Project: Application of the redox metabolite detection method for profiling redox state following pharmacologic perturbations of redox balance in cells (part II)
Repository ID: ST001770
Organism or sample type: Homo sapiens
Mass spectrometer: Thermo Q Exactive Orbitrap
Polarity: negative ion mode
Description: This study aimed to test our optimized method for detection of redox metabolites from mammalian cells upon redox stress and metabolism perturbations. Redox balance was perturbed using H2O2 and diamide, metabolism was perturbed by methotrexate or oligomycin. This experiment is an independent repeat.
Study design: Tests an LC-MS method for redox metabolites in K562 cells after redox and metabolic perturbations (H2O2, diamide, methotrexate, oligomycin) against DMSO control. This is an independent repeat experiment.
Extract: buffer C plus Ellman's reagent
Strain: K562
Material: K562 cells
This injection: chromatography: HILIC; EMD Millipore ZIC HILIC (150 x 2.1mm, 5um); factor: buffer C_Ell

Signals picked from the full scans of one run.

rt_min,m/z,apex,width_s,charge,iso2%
8.93,112.988,7.3e5,11,-,-
8.93,140.984,6.0e5,13,-,-
8.93,302.959,4.8e5,7,-,-
8.93,166.054,4.4e5,37,-,-
8.93,255.992,4.0e5,14,-,-
8.93,180.060,2.7e5,28,-,-
8.93,129.092,2.5e5,32,-,-
8.93,116.072,1.9e5,32,-,-
8.93,212.003,1.9e5,21,-,-
8.93,76.970,1.8e5,30,-,-
8.93,217.038,1.7e5,15,-,-
8.93,194.046,1.6e5,13,-,-
8.93,215.022,1.5e5,13,-,-
8.93,335.017,1.5e5,26,-,-
8.93,347.026,1.4e5,19,-,-
8.93,106.996,1.4e5,24,-,-
8.93,375.079,1.3e5,6,-,-
8.93,74.991,1.3e5,15,-,-
8.93,197.943,1.3e5,13,-,-
8.93,257.982,1.3e5,13,-,-
8.93,219.034,1.1e5,9,-,-
8.93,235.122,1.1e5,33,-,-
8.93,169.099,1.0e5,19,-,-
8.93,277.033,9.9e4,15,-,-
8.93,110.025,9.7e4,28,-,-
8.93,395.065,9.2e4,9,-,-
8.93,191.039,9.0e4,11,-,-
8.93,304.955,8.9e4,9,-,-
8.93,282.252,8.8e4,8,-,-
8.93,171.066,8.8e4,17,-,-
8.93,227.006,8.6e4,6,-,-
8.93,385.116,8.4e4,8,-,-
8.93,116.035,8.3e4,9,-,-
8.93,430.009,7.9e4,9,-,-
8.93,275.014,7.7e4,6,-,-
8.93,269.088,7.6e4,15,-,-
8.93,127.999,7.3e4,11,-,-
8.93,329.013,6.5e4,6,-,-
8.93,226.987,6.4e4,4,-,-
8.93,436.056,6.3e4,9,-,-
8.93,364.070,6.0e4,6,-,-
8.93,322.084,5.8e4,9,-,-
8.96,394.081,4.0e5,16,1,-
8.96,280.977,3.9e5,10,-,-
8.96,265.057,3.6e5,12,1,-
8.96,149.046,3.4e5,17,-,-
8.96,383.986,2.6e5,10,1,-
8.96,95.934,2.5e5,15,-,-
8.96,396.096,2.1e5,16,-,-
8.96,275.054,1.6e5,8,-,-
8.96,321.095,1.4e5,8,-,-
8.96,334.078,1.3e5,6,-,-
8.96,139.992,1.1e5,13,-,-
8.96,331.018,1.0e5,9,-,-
8.96,487.048,9.8e4,9,-,-
8.96,97.030,8.6e4,13,-,-
8.96,317.025,8.1e4,9,-,-
8.96,300.120,7.8e4,13,-,-
8.96,329.996,7.2e4,9,-,-
8.96,99.045,6.9e4,9,-,-
8.96,425.147,6.1e4,11,-,-
8.96,287.010,5.9e4,8,-,-
8.96,395.100,5.8e4,28,-,-
8.98,547.169,1.7e5,10,1,-
8.98,494.047,1.4e5,11,1,9
9.00,309.916,6.5e5,10,-,-
9.00,131.035,6.1e5,24,-,-
9.00,95.014,5.2e5,26,-,-
9.00,273.092,3.1e5,16,1,-
9.00,139.980,2.6e5,11,-,-
9.00,125.025,2.5e5,26,-,-
9.00,270.011,2.4e5,11,-,-
9.00,435.079,2.2e5,13,1,-
9.00,115.040,1.8e5,30,-,-
9.00,151.985,1.7e5,13,-,-
9.00,227.202,1.7e5,33,-,-
9.00,141.017,1.4e5,11,-,-
9.00,332.012,1.3e5,13,1,-
9.00,360.071,1.3e5,10,-,-
9.00,235.171,1.3e5,18,-,-
9.00,153.017,1.3e5,9,-,-
9.00,378.086,1.3e5,18,-,-
9.00,522.105,1.2e5,9,-,-
9.00,685.137,1.2e5,9,-,-
9.00,157.087,1.1e5,28,-,-
9.00,311.912,1.0e5,7,-,-
9.00,398.058,9.5e4,8,-,-
9.00,162.041,9.2e4,9,-,-
9.00,282.973,8.7e4,10,-,-
9.00,302.038,8.0e4,13,-,-
9.00,297.153,8.0e4,9,-,-
9.00,350.023,7.8e4,6,-,-
9.00,118.023,7.5e4,9,-,-
9.00,282.065,6.9e4,13,-,-
9.00,330.041,6.7e4,24,-,-
9.00,367.070,6.7e4,13,-,-
9.00,181.992,6.4e4,15,-,-
9.02,359.120,4.5e5,13,1,-
9.02,381.032,2.0e5,13,1,-
9.02,380.073,1.7e5,17,1,-
